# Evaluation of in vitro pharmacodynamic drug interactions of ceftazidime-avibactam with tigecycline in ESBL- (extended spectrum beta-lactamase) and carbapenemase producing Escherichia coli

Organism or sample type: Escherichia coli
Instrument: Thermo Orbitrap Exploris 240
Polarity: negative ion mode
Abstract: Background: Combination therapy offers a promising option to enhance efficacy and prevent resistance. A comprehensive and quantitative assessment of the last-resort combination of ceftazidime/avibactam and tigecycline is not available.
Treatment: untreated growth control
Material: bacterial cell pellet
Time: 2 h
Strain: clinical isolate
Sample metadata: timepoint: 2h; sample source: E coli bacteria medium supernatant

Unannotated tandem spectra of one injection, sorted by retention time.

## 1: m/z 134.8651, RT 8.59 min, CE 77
92.0260 / 3, 134.8657 / 100

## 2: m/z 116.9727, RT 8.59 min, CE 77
71.0499 / 12, 73.0296 / 100, 99.9261 / 18

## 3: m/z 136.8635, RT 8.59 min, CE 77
136.8629 / 91, 137.0232 / 7, 137.0363 / 7, 137.1047 / 100

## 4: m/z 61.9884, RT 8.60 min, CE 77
45.9935 / 7, 61.9884 / 100

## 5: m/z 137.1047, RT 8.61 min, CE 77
65.7155 / 6, 74.5817 / 5, 93.5349 / 6, 94.9805 / 5, 137.1046 / 100

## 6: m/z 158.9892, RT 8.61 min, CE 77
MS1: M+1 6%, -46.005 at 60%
44.9635 / 15, 51.0004 / 16, 59.0140 / 100, 99.9262 / 31, 114.9502 / 17, 116.9289 / 40

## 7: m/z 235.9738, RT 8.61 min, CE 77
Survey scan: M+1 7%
56.4832 / 14, 59.0140 / 100, 61.6368 / 11, 67.2900 / 10, 96.2086 / 11, 132.9717 / 11, 160.5018 / 11, 178.4324 / 14, 187.4375 / 12, 198.1396 / 11

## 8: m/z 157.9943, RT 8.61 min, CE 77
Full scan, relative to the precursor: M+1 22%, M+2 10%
57.9759 / 52, 59.0141 / 100, 60.0173 / 73, 83.3547 / 32, 89.7976 / 36, 95.1905 / 33, 95.7854 / 32, 117.6054 / 34

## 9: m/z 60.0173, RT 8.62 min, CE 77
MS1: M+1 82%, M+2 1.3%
60.0173 / 100

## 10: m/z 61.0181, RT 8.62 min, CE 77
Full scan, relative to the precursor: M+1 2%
61.0182 / 100

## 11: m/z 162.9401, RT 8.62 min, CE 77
61.9884 / 100, 70.2665 / 11, 113.4012 / 12, 116.4497 / 11, 159.4673 / 11

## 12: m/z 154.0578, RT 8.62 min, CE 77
47.9995 / 100, 50.2347 / 13, 50.9465 / 12, 64.6814 / 15, 89.1502 / 15

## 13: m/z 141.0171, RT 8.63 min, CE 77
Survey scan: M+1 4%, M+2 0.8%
59.0139 / 100

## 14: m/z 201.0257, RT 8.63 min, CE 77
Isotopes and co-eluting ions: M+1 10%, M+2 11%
59.0139 / 100, 157.0358 / 6, 201.0261 / 5

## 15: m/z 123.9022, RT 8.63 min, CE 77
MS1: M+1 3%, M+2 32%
48.5078 / 7, 51.0625 / 6, 72.5469 / 8, 93.3334 / 7, 123.9021 / 100

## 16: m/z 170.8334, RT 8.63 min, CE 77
88.1071 / 42, 99.0408 / 46, 170.8339 / 100

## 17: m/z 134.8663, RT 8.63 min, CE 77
41.9574 / 2, 92.0254 / 3, 99.9253 / 4, 106.1155 / 2, 134.8655 / 100

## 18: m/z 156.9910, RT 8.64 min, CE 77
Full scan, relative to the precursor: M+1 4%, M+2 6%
59.0139 / 100

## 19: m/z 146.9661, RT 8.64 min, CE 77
45.9935 / 4, 61.9885 / 100

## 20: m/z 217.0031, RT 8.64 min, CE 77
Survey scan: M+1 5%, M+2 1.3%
59.0139 / 100, 174.9927 / 32, 217.0026 / 11

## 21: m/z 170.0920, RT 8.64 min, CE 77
58.6171 / 25, 153.0657 / 100, 170.0924 / 58

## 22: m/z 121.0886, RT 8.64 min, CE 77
58.2642 / 8, 63.5589 / 7, 91.1705 / 8, 121.0886 / 100

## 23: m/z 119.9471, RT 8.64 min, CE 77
51.0727 / 7, 61.9884 / 100, 66.0833 / 8

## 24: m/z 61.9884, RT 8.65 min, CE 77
45.9935 / 7, 61.9885 / 100

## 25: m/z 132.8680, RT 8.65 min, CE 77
41.9616 / 2, 98.9106 / 2, 132.8681 / 100

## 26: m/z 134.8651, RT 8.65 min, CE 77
40.0615 / 3, 72.0788 / 3, 134.8656 / 100

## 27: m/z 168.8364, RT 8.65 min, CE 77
50.4492 / 54, 51.1509 / 60, 94.0636 / 61, 107.0387 / 56, 168.8373 / 100

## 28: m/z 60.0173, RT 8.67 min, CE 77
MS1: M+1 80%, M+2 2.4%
60.0173 / 100

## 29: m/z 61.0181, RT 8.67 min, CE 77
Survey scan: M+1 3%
61.0182 / 100

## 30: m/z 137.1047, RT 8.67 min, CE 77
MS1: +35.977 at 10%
93.0343 / 6, 94.9812 / 9, 132.0555 / 7, 137.1049 / 100

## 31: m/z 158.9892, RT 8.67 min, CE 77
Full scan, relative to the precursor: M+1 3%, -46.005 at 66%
59.0139 / 100, 99.9261 / 39, 114.9489 / 22, 116.9289 / 64

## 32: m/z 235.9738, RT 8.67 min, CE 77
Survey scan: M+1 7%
59.0139 / 100, 65.2544 / 10, 70.2964 / 11, 102.2259 / 10

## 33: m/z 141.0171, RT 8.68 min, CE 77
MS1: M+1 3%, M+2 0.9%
59.0139 / 100

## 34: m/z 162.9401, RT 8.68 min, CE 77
46.2023 / 12, 61.9884 / 100, 71.8935 / 13, 88.0425 / 14, 95.4487 / 13

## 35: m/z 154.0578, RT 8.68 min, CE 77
46.6051 / 17, 47.9996 / 100, 64.5948 / 16, 70.7649 / 15, 83.8707 / 15, 111.1470 / 18, 113.5909 / 16, 148.6103 / 14

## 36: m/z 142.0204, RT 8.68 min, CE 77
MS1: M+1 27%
59.0138 / 68, 60.0173 / 100, 65.5770 / 20, 69.3251 / 19, 69.5984 / 23, 70.6355 / 20, 93.6744 / 21, 102.4213 / 22, 103.4715 / 20, 129.1523 / 20

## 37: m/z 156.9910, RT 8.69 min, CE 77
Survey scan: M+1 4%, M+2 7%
59.0139 / 100

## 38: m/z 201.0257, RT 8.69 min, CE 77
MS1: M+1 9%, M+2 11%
59.0139 / 100, 157.0362 / 6, 201.0261 / 6

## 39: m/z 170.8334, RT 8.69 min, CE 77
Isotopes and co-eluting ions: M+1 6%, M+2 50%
48.3431 / 12, 48.4185 / 13, 61.2020 / 12, 170.8335 / 100

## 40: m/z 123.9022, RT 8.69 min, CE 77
40.3631 / 7, 40.4207 / 7, 41.3887 / 7, 72.1262 / 8, 117.9095 / 7, 123.9022 / 100

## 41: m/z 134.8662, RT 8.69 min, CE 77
40.0042 / 2, 99.9261 / 4, 134.8656 / 100

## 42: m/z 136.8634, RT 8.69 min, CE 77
51.9775 / 8, 136.8631 / 100

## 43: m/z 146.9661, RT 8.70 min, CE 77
45.9935 / 4, 61.9884 / 100

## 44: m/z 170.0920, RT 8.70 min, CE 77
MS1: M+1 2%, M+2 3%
68.0131 / 16, 72.0094 / 36, 120.0976 / 15, 153.0651 / 100, 170.0925 / 62

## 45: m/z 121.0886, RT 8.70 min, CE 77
42.2720 / 8, 58.6019 / 9, 82.0760 / 10, 121.0887 / 100

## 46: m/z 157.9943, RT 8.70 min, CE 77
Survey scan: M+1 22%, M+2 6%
54.3702 / 43, 59.0140 / 100, 59.7908 / 40, 63.4085 / 42, 78.1852 / 42, 106.9332 / 46, 111.8562 / 42

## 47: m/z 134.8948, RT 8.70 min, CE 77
92.9002 / 6, 99.9260 / 11, 134.8946 / 100

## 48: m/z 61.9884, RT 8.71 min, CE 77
45.9935 / 7, 61.9885 / 100

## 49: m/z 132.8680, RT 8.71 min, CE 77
57.9603 / 2, 73.8955 / 2, 132.8680 / 100

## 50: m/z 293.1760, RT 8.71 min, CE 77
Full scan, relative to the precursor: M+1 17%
51.0728 / 9, 137.0365 / 9, 143.8836 / 10, 192.1176 / 10, 217.0491 / 9, 220.1481 / 59, 221.1554 / 100, 236.1062 / 67

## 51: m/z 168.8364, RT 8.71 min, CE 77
49.0371 / 21, 80.0417 / 23, 108.9666 / 23, 118.0319 / 27, 168.8364 / 100

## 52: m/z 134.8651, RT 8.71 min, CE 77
66.9354 / 2, 92.0246 / 2, 99.9258 / 5, 134.8656 / 100

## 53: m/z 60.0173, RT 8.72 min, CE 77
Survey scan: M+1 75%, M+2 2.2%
60.0173 / 100

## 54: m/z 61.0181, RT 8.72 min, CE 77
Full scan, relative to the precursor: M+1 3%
54.0038 / 1, 61.0182 / 100

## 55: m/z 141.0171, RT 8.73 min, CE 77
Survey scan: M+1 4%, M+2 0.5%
59.0139 / 100

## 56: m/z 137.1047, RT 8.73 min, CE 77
42.9466 / 5, 87.1127 / 5, 99.9257 / 6, 128.8256 / 5, 137.1047 / 100

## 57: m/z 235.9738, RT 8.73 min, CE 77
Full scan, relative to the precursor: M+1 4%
53.7940 / 10, 58.0312 / 10, 59.0139 / 100, 74.6126 / 9, 75.4011 / 10, 123.3979 / 9

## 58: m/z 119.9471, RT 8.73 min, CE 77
60.0350 / 10, 61.9885 / 100, 69.6836 / 8

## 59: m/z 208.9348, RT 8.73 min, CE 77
48.5580 / 80, 49.3672 / 85, 79.1849 / 81, 82.6991 / 79, 87.8623 / 88, 90.5182 / 95, 114.0829 / 85, 121.2890 / 89, 172.9923 / 100, 179.3968 / 78

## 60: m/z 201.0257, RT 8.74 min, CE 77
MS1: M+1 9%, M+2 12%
59.0139 / 100, 157.0361 / 7, 201.0252 / 7

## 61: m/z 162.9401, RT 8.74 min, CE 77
61.9884 / 100, 62.7395 / 15, 89.4462 / 15, 125.5112 / 15, 157.7419 / 16, 158.9520 / 15

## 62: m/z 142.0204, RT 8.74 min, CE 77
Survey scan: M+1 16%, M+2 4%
43.2251 / 23, 49.4954 / 24, 59.0140 / 100, 59.5741 / 25, 60.0175 / 92

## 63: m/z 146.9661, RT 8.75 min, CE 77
45.9936 / 4, 61.9884 / 100

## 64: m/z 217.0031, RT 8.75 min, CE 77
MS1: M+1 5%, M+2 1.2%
59.0139 / 100, 174.9927 / 28, 217.0030 / 7

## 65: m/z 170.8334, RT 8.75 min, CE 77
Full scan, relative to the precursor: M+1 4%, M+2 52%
42.1102 / 8, 48.8120 / 9, 138.9236 / 8, 170.8339 / 100

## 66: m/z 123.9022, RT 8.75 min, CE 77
40.1104 / 8, 55.4641 / 9, 92.9302 / 9, 94.0304 / 9, 110.5273 / 8, 123.9023 / 100

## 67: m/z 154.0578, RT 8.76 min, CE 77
47.9995 / 100, 57.9393 / 15, 123.3662 / 14, 137.6255 / 15

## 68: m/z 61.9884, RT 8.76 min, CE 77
45.9935 / 6, 61.9885 / 100

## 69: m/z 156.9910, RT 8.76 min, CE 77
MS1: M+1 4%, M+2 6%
59.0139 / 100

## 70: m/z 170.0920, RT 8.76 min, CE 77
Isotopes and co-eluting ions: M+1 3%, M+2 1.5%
57.0453 / 23, 72.0093 / 33, 153.0654 / 100, 170.0924 / 54

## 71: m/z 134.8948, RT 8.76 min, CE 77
67.8951 / 5, 92.0258 / 6, 99.9260 / 13, 102.1392 / 5, 111.8526 / 6, 114.0190 / 5, 134.8948 / 100

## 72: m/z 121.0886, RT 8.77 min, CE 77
59.5573 / 7, 77.4348 / 8, 84.2277 / 8, 96.8186 / 9, 121.0886 / 100

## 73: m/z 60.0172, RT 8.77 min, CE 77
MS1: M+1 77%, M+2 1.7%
60.0173 / 100

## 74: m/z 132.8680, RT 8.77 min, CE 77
75.3041 / 3, 89.0412 / 3, 90.7012 / 3, 132.8680 / 100
